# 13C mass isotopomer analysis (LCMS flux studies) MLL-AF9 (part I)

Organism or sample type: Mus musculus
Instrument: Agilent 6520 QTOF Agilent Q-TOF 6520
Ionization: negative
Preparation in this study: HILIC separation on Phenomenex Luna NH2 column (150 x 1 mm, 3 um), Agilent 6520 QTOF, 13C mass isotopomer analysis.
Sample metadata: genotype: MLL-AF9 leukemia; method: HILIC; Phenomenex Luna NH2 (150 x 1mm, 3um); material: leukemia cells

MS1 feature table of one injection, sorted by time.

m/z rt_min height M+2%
284.091 3.86 1.3e3 -
401.060 3.86 1.3e3 -
815.531 3.88 2.5e3 -
890.548 3.88 1.9e3 57
877.543 3.88 1.6e3 -
329.151 3.89 3.3e3 -
334.083 3.89 2.1e3 -
257.177 3.89 1.4e3 -
200.174 3.89 1.3e3 -
168.066 3.91 3.0e3 -
393.366 3.91 2.2e3 -
267.160 3.93 5.6e3 -
365.116 3.93 1.5e3 -
294.178 3.94 3.9e3 -
185.153 3.94 3.8e3 -
223.169 3.94 2.0e3 -
365.120 3.94 1.7e3 -
905.520 3.94 1.4e3 -
145.086 3.94 1.4e3 -
289.059 3.96 2.4e3 -
151.041 3.96 1.5e3 -
271.226 3.99 3.8e3 -
236.104 3.99 2.4e3 -
655.506 3.99 1.4e3 -
331.136 3.99 1.3e3 -
221.153 4.01 2.5e3 -
670.614 4.01 2.1e3 -
236.172 4.01 1.3e3 -
701.547 4.03 2.4e3 -
661.532 4.03 2.1e3 -
279.198 4.03 2.0e3 -
187.131 4.03 1.6e3 -
311.215 4.03 1.3e3 -
799.547 4.04 3.5e3 -
220.146 4.04 1.8e3 -
365.250 4.04 1.4e3 -
223.028 4.06 1.4e3 -
468.163 4.06 1.4e3 -
401.054 4.06 1.3e3 -
545.455 4.08 1.3e3 -
